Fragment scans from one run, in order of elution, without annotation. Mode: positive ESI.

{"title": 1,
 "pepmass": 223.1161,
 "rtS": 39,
 "x": [118.066,119.073,120.077,132.045,143.074,158.097,159.100,176.107,177.110,223.113],
 "intensity": [48,81,49,25,34,197,30,999,127,48]}

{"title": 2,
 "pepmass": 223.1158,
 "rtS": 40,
 "x": [107.051,118.064,119.072,120.080,131.084,143.076,158.097,176.106,177.111,223.113],
 "intensity": [19,20,155,38,23,25,225,999,138,54]}

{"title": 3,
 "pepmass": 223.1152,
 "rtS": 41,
 "x": [86.059,117.058,119.072,120.082,131.051,143.073,158.098,176.108,177.111,223.115],
 "intensity": [23,17,77,31,17,27,138,999,73,42]}

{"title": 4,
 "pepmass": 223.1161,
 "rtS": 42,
 "x": [103.056,118.063,119.073,120.083,131.048,143.074,158.097,176.107,177.111,223.114],
 "intensity": [13,24,81,17,13,18,196,999,166,28]}

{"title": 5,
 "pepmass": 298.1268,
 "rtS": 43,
 "x": [123.042,140.995,152.068,153.139,206.964,227.984,230.099,257.247,261.238,298.127],
 "intensity": [85,82,95,105,102,160,92,166,99,999]}

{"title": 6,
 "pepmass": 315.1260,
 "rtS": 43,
 "x": [105.035,142.116,149.021,149.059,150.065,153.053,279.240,283.154,295.199,296.206],
 "intensity": [139,80,85,999,199,139,80,85,77,80]}

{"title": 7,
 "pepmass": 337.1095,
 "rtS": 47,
 "x": [86.095,121.066,135.070,192.102,193.099,236.905,281.889,332.379,335.162,337.107],
 "intensity": [31,53,36,185,33,32,31,36,69,999]}

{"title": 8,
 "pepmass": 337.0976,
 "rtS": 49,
 "x": [140.981,154.931,170.000,192.103,199.083,249.972,318.035,331.224,335.161,335.187],
 "intensity": [157,170,182,999,224,163,163,188,357,170]}

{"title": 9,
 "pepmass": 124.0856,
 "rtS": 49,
 "x": [83.061,97.006,98.059,116.965,118.982,124.086],
 "intensity": [86,55,76,52,73,999]}

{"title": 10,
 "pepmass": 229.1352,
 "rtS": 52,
 "x": [86.092,89.057,95.048,105.041,116.071,116.974,121.064,122.067,137.074,229.137],
 "intensity": [165,84,78,78,149,78,999,171,87,725]}

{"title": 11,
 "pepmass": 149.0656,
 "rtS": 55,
 "x": [105.033,118.985,130.005,130.086,134.064,138.028],
 "intensity": [937,479,624,707,416,999]}

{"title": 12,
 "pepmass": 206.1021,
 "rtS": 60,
 "x": [118.064,132.080,143.072,144.082,146.060,147.070,159.093,170.060,188.071,189.073],
 "intensity": [192,98,59,103,382,84,110,75,999,128]}

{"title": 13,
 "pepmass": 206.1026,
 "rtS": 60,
 "x": [118.065,132.078,144.080,145.083,146.060,159.091,170.068,188.072,189.057,189.076],
 "intensity": [160,79,109,59,254,64,54,999,62,164]}

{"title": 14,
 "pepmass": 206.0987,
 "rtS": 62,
 "x": [118.066,133.083,143.073,144.080,146.060,159.093,163.013,170.060,188.071,189.075],
 "intensity": [103,55,138,137,664,90,58,45,999,57]}

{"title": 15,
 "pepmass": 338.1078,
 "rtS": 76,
 "x": [130.065,135.071,172.045,192.107,200.059,227.003,309.139,315.113,336.185,338.109],
 "intensity": [105,112,98,150,101,112,105,115,119,999]}

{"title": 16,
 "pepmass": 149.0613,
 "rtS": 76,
 "x": [97.005,98.019,105.034,119.993,126.996,128.022,130.088,133.040,149.060],
 "intensity": [67,111,322,90,77,77,57,54,999]}

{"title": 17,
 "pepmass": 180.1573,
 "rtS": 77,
 "x": [95.975,109.075,110.083,142.985,151.103,163.084,163.941,175.190],
 "intensity": [431,999,509,352,470,548,411,646]}

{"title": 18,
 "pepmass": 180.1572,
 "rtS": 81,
 "x": [97.968,109.076,110.071,114.963,129.981,143.998,155.980,166.044,170.008,180.158],
 "intensity": [130,999,182,114,125,141,182,146,156,536]}

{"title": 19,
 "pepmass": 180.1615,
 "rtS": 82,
 "x": [84.962,109.054,109.075,131.961,135.091,162.060,180.159],
 "intensity": [218,212,774,185,179,205,999]}

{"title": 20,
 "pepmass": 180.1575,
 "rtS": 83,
 "x": [109.076,110.073,156.975,161.042,174.991,180.156],
 "intensity": [999,316,173,398,418,938]}

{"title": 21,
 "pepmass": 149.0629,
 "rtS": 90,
 "x": [77.040,105.036,121.065,127.012,130.008,130.090,131.965,149.061],
 "intensity": [57,152,119,72,95,113,66,999]}

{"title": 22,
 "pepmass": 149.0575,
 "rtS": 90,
 "x": [95.048,105.032,120.976,123.022,124.017,125.003,130.089,132.001,147.034,149.060],
 "intensity": [62,204,62,64,78,78,126,201,78,999]}

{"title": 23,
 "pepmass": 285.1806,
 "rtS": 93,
 "x": [142.123,143.126,148.896,154.094,157.130,204.012,223.114,247.039,257.230,285.177],
 "intensity": [999,71,90,105,84,80,90,87,71,535]}

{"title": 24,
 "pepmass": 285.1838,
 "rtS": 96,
 "x": [113.064,116.069,122.100,133.849,142.123,197.000,204.038,225.069,276.155,285.181],
 "intensity": [56,54,37,47,999,43,37,55,83,410]}

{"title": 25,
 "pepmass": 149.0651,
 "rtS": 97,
 "x": [78.996,80.993,84.958,105.031,110.078,114.970,117.010,146.028],
 "intensity": [239,791,268,999,358,402,313,388]}

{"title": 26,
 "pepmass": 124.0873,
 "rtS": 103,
 "x": [94.026,124.086],
 "intensity": [81,999]}

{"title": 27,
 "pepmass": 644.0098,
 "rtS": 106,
 "x": [126.058,382.014,412.876,461.302,464.118,479.751,503.652,602.028,641.000,644.014],
 "intensity": [65,61,49,74,59,51,59,125,88,999]}

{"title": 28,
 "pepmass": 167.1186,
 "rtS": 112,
 "x": [84.959,102.970,121.078,123.091,124.087,143.997,149.023,149.108,150.107,167.117],
 "intensity": [307,62,41,241,172,145,48,609,46,999]}

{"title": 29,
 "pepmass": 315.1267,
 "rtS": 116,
 "x": [105.031,127.998,149.059,150.066,152.017,154.932,157.066,159.072,221.122,255.138],
 "intensity": [68,80,999,250,80,61,73,64,64,68]}

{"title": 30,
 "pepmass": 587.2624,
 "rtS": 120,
 "x": [126.055,186.072,187.082,204.088,217.128,231.098,366.142,367.129,459.252,460.245],
 "intensity": [328,227,167,999,167,247,287,160,264,247]}

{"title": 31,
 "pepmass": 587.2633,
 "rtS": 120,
 "x": [126.052,138.057,144.065,186.081,204.088,231.097,366.134,459.249,460.249,512.201],
 "intensity": [326,434,197,308,999,296,263,203,161,221]}

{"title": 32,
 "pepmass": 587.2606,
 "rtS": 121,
 "x": [75.045,168.068,186.080,204.086,231.097,366.145,421.039,457.021,459.249,474.676],
 "intensity": [215,166,480,999,645,440,157,145,160,166]}

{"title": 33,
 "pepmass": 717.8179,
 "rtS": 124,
 "x": [138.055,168.068,186.078,204.088,205.092,261.123,366.142,367.148,622.029,704.368],
 "intensity": [617,145,168,986,155,219,999,354,145,155]}

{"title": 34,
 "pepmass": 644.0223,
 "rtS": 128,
 "x": [138.055,142.955,218.049,224.177,357.084,388.406,482.141,486.192,521.036,640.999],
 "intensity": [415,358,301,320,292,292,292,301,405,999]}

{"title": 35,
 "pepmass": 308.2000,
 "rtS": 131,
 "x": [109.076,116.072,117.088,130.047,137.107,154.122,229.107,266.030,282.828,308.196],
 "intensity": [114,98,101,108,101,98,140,98,127,999]}

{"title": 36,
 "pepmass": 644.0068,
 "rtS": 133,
 "x": [348.141,371.202,428.074,455.987,476.557,527.158,581.942,641.512,642.298,644.011],
 "intensity": [70,76,76,81,73,78,112,109,81,999]}

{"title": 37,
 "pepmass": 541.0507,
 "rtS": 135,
 "x": [128.109,156.009,161.137,185.019,215.142,242.071,271.033,274.134,315.981,402.738],
 "intensity": [167,352,118,103,94,115,999,128,100,112]}

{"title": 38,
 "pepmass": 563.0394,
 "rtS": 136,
 "x": [163.025,290.012,293.016,294.014,295.020,295.117,296.178,363.009,560.277,561.361],
 "intensity": [65,67,999,122,71,80,61,100,77,63]}

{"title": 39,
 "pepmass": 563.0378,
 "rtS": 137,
 "x": [75.043,252.047,271.025,293.014,293.269,294.016,295.011,318.888,363.013,462.167],
 "intensity": [74,68,80,999,74,295,122,105,150,97]}

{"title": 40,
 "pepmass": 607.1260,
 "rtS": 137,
 "x": [156.021,233.047,265.086,293.014,337.062,337.107,338.107,345.003,360.980,502.330],
 "intensity": [102,71,69,79,123,999,224,86,96,77]}

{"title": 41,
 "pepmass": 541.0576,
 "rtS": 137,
 "x": [156.012,157.017,245.074,271.037,272.034,365.246,373.666,387.012,425.236,538.263],
 "intensity": [632,149,104,999,128,82,122,85,96,88]}

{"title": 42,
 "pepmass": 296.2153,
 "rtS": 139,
 "x": [86.097,86.975,153.103,156.141,158.120,169.128,217.983,230.030,286.170,296.218],
 "intensity": [74,69,63,63,84,76,74,74,67,999]}

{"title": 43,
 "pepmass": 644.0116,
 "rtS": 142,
 "x": [186.074,204.091,373.948,373.982,380.158,455.219,576.687,602.025,642.334,644.010],
 "intensity": [92,151,79,81,110,92,77,125,79,999]}

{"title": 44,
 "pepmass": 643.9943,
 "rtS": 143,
 "x": [126.052,204.086,215.144,351.066,366.144,378.039,385.139,447.912,500.017,640.997],
 "intensity": [296,999,381,296,576,305,330,279,305,508]}

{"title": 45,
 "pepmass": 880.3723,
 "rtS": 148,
 "x": [138.049,168.066,197.044,204.091,244.131,274.090,292.102,366.140,591.323,653.794],
 "intensity": [198,283,250,190,999,443,466,323,215,233]}

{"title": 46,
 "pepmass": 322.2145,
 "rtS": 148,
 "x": [86.097,98.976,109.075,116.069,241.100,252.236,257.063,305.144,309.122,322.215],
 "intensity": [82,132,70,72,72,117,67,90,115,999]}

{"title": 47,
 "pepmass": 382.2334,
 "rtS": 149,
 "x": [186.113,195.111,196.113,223.145,240.146,253.155,279.178,331.212,363.093,382.231],
 "intensity": [124,110,104,104,97,379,115,140,110,999]}

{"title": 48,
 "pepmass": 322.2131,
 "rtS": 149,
 "x": [109.075,110.079,118.087,119.090,120.966,154.935,208.002,252.088,262.991,322.214],
 "intensity": [217,102,348,108,105,105,118,115,118,999]}

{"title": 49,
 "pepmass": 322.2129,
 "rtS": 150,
 "x": [97.064,109.041,109.075,116.072,136.042,222.154,260.962,265.120,282.105,322.214],
 "intensity": [103,92,103,149,92,97,135,97,92,999]}

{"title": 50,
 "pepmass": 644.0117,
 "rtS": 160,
 "x": [116.073,206.132,305.115,362.688,373.879,443.103,443.469,622.019,641.006,644.013],
 "intensity": [96,117,77,77,81,79,81,86,125,999]}

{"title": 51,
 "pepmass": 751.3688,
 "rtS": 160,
 "x": [126.054,138.057,168.068,181.100,186.078,199.109,204.088,366.141,545.294,546.310],
 "intensity": [141,515,362,160,347,178,464,999,554,205]}

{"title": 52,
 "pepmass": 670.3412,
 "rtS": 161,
 "x": [126.056,138.055,144.064,181.097,186.075,204.092,545.283,622.029,668.262,668.406],
 "intensity": [304,200,128,188,146,999,125,182,179,125]}

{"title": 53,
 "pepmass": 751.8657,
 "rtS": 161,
 "x": [126.053,138.053,144.069,168.066,186.074,199.111,204.086,366.139,367.133,545.290],
 "intensity": [130,999,148,359,285,153,349,617,133,510]}

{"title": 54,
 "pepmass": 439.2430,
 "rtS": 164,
 "x": [147.043,204.100,205.106,206.117,221.135,275.175,292.201,293.209,294.216,439.242],
 "intensity": [999,406,237,197,161,322,862,163,292,455]}

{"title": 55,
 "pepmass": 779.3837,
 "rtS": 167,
 "x": [126.053,138.057,142.122,168.063,204.087,255.208,366.139,367.143,545.300,546.312],
 "intensity": [232,391,307,645,774,200,999,219,254,216]}

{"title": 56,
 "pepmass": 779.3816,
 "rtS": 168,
 "x": [138.055,144.067,168.063,199.109,204.088,234.111,366.139,426.230,545.296,698.860],
 "intensity": [293,136,257,130,463,100,999,85,287,86]}

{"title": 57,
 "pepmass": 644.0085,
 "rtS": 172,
 "x": [282.022,330.210,339.054,350.988,495.140,515.660,517.258,560.805,602.012,644.008],
 "intensity": [69,129,87,67,67,87,71,96,78,999]}

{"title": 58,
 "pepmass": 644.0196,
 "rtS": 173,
 "x": [150.057,199.119,258.082,330.210,476.081,505.677,515.282,524.684,527.497,617.108],
 "intensity": [725,999,849,924,774,824,725,824,749,849]}

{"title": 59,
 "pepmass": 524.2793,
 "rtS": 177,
 "x": [128.106,145.026,177.055,178.058,204.104,253.139,297.146,348.237,378.237,524.278],
 "intensity": [153,114,440,101,125,78,95,136,93,999]}

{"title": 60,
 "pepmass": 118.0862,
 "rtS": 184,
 "x": [118.031,118.086,118.121],
 "intensity": [26,999,128]}

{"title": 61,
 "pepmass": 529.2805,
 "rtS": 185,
 "x": [147.045,201.061,204.102,205.105,218.117,275.181,355.142,421.212,422.218,529.281],
 "intensity": [617,85,644,135,113,152,68,259,105,999]}

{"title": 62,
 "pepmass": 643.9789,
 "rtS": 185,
 "x": [175.031,177.052,262.127,298.138,461.222,476.203,584.049,601.218,640.993,642.349],
 "intensity": [738,804,738,695,760,695,760,738,934,999]}

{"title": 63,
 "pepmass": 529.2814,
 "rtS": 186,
 "x": [136.072,147.044,204.103,205.109,218.116,275.178,323.101,421.214,422.213,529.281],
 "intensity": [47,297,536,161,174,126,64,156,152,999]}

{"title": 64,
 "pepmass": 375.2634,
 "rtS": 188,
 "x": [83.048,98.097,115.078,116.074,127.078,158.114,170.095,183.120,342.370,375.263],
 "intensity": [999,143,182,120,205,478,140,130,130,888]}

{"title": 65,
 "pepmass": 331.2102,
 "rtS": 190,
 "x": [105.032,149.059,150.068,188.082,240.120,241.096,275.101,314.678,329.204,331.210],
 "intensity": [123,881,85,73,78,144,78,87,137,999]}

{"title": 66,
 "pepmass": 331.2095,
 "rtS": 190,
 "x": [101.062,132.101,149.060,150.061,195.104,200.058,223.016,263.070,329.206,331.209],
 "intensity": [41,45,525,51,49,46,51,64,112,999]}

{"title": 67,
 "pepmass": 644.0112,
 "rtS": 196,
 "x": [157.105,215.130,246.092,286.083,427.009,477.921,529.008,535.253,641.014,644.015],
 "intensity": [104,111,118,159,152,118,118,135,138,999]}

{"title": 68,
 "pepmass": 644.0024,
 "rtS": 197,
 "x": [137.083,261.006,265.200,341.013,345.115,509.267,523.009,641.514,642.282,644.006],
 "intensity": [104,113,116,129,101,116,123,120,141,999]}

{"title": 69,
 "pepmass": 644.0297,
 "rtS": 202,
 "x": [147.045,263.056,288.943,316.902,385.049,459.069,564.089,602.018,603.042,641.000],
 "intensity": [452,630,452,452,465,452,465,589,507,999]}

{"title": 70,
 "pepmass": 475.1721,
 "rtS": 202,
 "x": [110.074,190.980,225.107,299.141,300.142,387.249,460.243,468.796,472.229,475.167],
 "intensity": [73,63,136,999,98,65,65,69,65,458]}

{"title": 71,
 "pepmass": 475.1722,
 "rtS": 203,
 "x": [197.105,211.126,224.099,225.103,239.122,271.143,272.149,299.140,300.144,475.173],
 "intensity": [85,50,39,61,97,109,37,999,151,526]}

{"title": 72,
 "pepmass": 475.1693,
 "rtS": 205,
 "x": [86.094,198.113,225.105,226.109,271.147,299.101,299.139,300.146,301.138,475.168],
 "intensity": [70,78,80,73,159,90,999,126,77,409]}

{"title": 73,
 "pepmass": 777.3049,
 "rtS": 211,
 "x": [439.162,463.102,463.184,464.189,482.130,548.066,617.934,635.421,735.404,739.310],
 "intensity": [61,130,999,188,52,50,46,46,46,48]}

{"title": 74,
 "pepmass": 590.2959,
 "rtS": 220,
 "x": [119.088,152.080,211.121,279.175,343.165,344.167,355.244,391.021,571.954,587.287],
 "intensity": [108,105,227,112,999,291,112,115,119,190]}

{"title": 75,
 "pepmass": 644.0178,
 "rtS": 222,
 "x": [165.139,175.044,181.165,197.128,230.014,272.131,274.105,469.559,517.230,644.015],
 "intensity": [71,85,76,71,71,80,74,112,94,999]}

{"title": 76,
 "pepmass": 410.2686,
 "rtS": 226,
 "x": [186.119,195.084,281.189,298.710,327.132,339.223,359.243,366.281,373.280,410.264],
 "intensity": [103,103,350,120,127,130,130,117,113,999]}

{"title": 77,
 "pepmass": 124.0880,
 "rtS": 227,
 "x": [84.036,124.088],
 "intensity": [62,999]}

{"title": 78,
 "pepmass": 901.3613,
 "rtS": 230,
 "x": [459.162,556.697,640.272,843.328,894.970,898.351,898.395,899.168,899.432,901.361],
 "intensity": [39,41,53,45,44,42,42,48,48,999]}

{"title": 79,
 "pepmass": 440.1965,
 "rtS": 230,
 "x": [145.027,149.062,173.111,177.054,178.058,229.001,278.060,291.072,323.092,387.195],
 "intensity": [210,101,121,999,165,96,94,109,234,91]}

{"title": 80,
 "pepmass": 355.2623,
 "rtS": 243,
 "x": [132.105,143.085,145.100,151.130,226.139,245.166,289.169,296.243,322.048,355.267],
 "intensity": [112,103,118,106,124,127,106,94,91,999]}

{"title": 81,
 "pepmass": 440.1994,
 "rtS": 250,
 "x": [145.027,175.041,177.055,178.057,205.007,221.147,254.056,308.070,355.223,422.162],
 "intensity": [149,141,999,151,89,83,87,149,75,125]}

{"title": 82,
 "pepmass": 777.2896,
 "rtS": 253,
 "x": [284.115,285.127,299.141,300.144,303.094,303.139,475.177,476.173,479.168,601.278],
 "intensity": [85,107,999,319,70,183,186,77,75,133]}

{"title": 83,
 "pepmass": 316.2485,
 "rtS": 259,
 "x": [85.027,105.032,144.102,149.060,171.084,257.169,258.178,285.121,314.230,316.252],
 "intensity": [187,63,100,467,65,83,77,65,110,999]}

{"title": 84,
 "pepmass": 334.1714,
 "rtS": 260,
 "x": [116.003,139.020,149.062,218.916,247.162,248.149,322.246,325.173,325.668,334.173],
 "intensity": [157,196,999,180,191,202,196,241,270,348]}

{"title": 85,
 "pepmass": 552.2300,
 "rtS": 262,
 "x": [395.231,413.237,431.248,493.187,494.199,511.203,512.207,529.213,530.220,531.213],
 "intensity": [355,460,172,168,170,388,103,999,293,219]}

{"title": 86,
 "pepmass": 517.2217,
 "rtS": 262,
 "x": [142.938,144.935,177.057,275.139,284.119,300.144,421.355,465.727,510.097,517.226],
 "intensity": [999,150,100,126,109,135,97,106,103,356]}

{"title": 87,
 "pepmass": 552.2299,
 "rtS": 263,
 "x": [396.234,413.238,414.245,431.250,493.191,494.197,511.203,512.209,529.218,530.221],
 "intensity": [126,368,201,197,264,131,234,126,999,334]}

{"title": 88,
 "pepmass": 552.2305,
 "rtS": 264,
 "x": [201.163,395.224,413.234,431.248,432.252,493.189,511.207,529.217,530.217,531.212],
 "intensity": [113,294,300,175,124,154,345,999,317,113]}

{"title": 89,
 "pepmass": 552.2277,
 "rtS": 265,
 "x": [395.229,413.240,431.250,449.260,493.196,511.210,513.230,529.212,530.217,531.213],
 "intensity": [237,214,167,101,117,282,61,999,183,79]}

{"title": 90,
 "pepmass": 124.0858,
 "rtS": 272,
 "x": [79.054,83.062,84.952,120.028,124.087],
 "intensity": [54,64,81,84,999]}

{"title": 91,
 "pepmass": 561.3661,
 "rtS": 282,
 "x": [135.123,159.120,215.104,246.054,347.035,367.335,368.334,390.167,480.500,561.361],
 "intensity": [132,87,84,84,98,101,98,98,104,999]}

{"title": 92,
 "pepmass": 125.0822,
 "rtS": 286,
 "x": [80.045,83.060,84.958,102.973,115.967],
 "intensity": [633,633,999,832,666]}

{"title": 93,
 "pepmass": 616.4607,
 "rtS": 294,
 "x": [204.974,245.936,285.950,289.944,291.940,383.330,393.973,475.988,540.006,616.457],
 "intensity": [380,949,451,426,477,456,723,481,999,548]}

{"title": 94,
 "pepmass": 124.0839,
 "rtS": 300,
 "x": [83.061,84.947,124.088],
 "intensity": [34,52,999]}

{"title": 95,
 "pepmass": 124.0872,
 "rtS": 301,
 "x": [83.060,124.086],
 "intensity": [42,999]}

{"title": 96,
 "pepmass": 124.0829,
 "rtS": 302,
 "x": [84.044,109.033,117.960],
 "intensity": [527,999,888]}

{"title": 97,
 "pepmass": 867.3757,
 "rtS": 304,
 "x": [142.935,207.013,279.925,366.266,367.152,391.266,438.202,453.169,454.171,455.164],
 "intensity": [45,58,49,56,46,70,75,999,167,104]}

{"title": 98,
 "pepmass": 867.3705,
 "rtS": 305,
 "x": [86.106,117.999,187.829,344.259,437.190,453.171,454.168,582.992,844.258,865.747],
 "intensity": [92,78,73,71,201,999,116,76,78,88]}

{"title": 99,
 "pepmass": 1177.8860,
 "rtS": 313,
 "x": [161.136,215.179,339.275,357.280,358.283,359.283,375.289,785.588,786.599,787.599],
 "intensity": [28,39,48,999,252,47,140,373,222,47]}

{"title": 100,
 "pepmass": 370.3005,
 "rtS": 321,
 "x": [85.027,238.129,268.264,311.231,311.820,346.011,349.005,368.236,368.287,370.296],
 "intensity": [264,119,171,213,103,113,251,103,187,999]}

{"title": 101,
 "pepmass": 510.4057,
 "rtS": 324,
 "x": [104.106,114.090,140.070,184.073,325.279,348.859,370.025,447.867,467.274,493.402],
 "intensity": [999,226,235,895,243,304,226,278,243,304]}

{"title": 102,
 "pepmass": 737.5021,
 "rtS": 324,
 "x": [184.074,337.257,374.166,375.045,475.186,591.512,640.642,705.401,734.311,737.504],
 "intensity": [42,42,55,45,55,47,47,49,44,999]}

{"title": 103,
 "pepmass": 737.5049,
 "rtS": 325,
 "x": [117.094,184.072,233.186,420.206,427.244,584.824,604.003,731.294,734.557,737.502],
 "intensity": [45,25,23,25,33,25,28,27,31,999]}

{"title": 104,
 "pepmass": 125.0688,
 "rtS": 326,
 "x": [80.047,84.944,84.959,85.025,123.076],
 "intensity": [713,428,999,571,523]}

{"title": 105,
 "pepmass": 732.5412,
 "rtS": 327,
 "x": [117.089,184.075,291.197,340.088,462.302,481.310,508.244,661.449,715.534,732.541],
 "intensity": [421,386,272,280,298,263,254,289,456,999]}

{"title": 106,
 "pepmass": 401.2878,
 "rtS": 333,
 "x": [88.039,133.059,133.970,147.114,378.026,379.146,383.330,399.041,399.307,401.287],
 "intensity": [101,104,85,112,96,80,85,98,274,999]}

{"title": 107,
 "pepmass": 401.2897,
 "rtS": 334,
 "x": [115.960,123.082,133.060,261.131,314.973,332.972,369.017,399.234,399.313,401.286],
 "intensity": [72,51,116,46,48,46,48,51,145,999]}

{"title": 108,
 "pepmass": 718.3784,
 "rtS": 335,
 "x": [103.039,146.083,243.044,250.069,388.103,389.110,413.173,561.168,563.216,718.384],
 "intensity": [197,154,138,118,314,187,115,111,151,999]}

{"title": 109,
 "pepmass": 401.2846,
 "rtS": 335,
 "x": [109.066,145.056,188.921,188.972,299.136,350.918,360.136,364.215,399.310,401.289],
 "intensity": [100,100,135,124,135,111,142,107,159,999]}

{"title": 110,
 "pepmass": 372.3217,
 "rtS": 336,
 "x": [84.048,85.027,86.029,122.026,134.955,156.998,224.016,308.683,370.301,372.316],
 "intensity": [71,310,87,68,71,73,71,87,231,999]}

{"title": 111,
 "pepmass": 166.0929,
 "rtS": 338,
 "x": [84.958,85.008,109.064,124.085,125.086,143.998,150.063,162.012],
 "intensity": [358,114,85,999,99,129,94,139]}

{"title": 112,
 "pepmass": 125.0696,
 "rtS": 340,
 "x": [84.043,84.959,102.969,108.046,120.980],
 "intensity": [369,999,522,307,261]}

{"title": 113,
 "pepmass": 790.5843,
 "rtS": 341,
 "x": [118.096,184.074,185.075,293.056,351.011,730.767,765.059,787.673,788.680,790.591],
 "intensity": [225,999,331,232,211,218,239,267,401,647]}

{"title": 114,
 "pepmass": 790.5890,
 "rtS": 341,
 "x": [117.088,168.033,176.139,184.073,499.106,685.035,773.571,787.662,788.686,790.593],
 "intensity": [249,179,112,999,130,126,165,158,203,340]}

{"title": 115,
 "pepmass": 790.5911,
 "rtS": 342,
 "x": [117.093,158.029,168.039,184.075,203.025,371.160,471.047,787.674,788.666,790.597],
 "intensity": [220,118,115,999,118,136,127,278,142,217]}

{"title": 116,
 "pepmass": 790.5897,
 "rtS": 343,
 "x": [86.097,124.997,168.042,184.042,184.076,185.073,628.382,705.969,787.673,790.593],
 "intensity": [145,184,184,132,999,129,110,116,277,960]}

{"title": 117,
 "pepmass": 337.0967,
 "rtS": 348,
 "x": [122.030,139.112,200.953,219.096,222.935,267.112,277.147,279.885,296.153,308.287],
 "intensity": [970,600,913,856,542,885,685,656,999,542]}

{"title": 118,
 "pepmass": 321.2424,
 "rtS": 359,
 "x": [85.027,89.059,123.114,161.109,171.116,174.028,179.015,181.161,235.176,321.240],
 "intensity": [58,60,66,55,53,64,55,58,98,999]}

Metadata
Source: Homo sapiens
Mass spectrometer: impact
Sample: clinical group: healthy; time: day 6; material: feces; method: C18 reverse phase, ESI positive, Maxis Impact HD; extract: ethanol-water (9:1)
Title: Malawi Legume Study
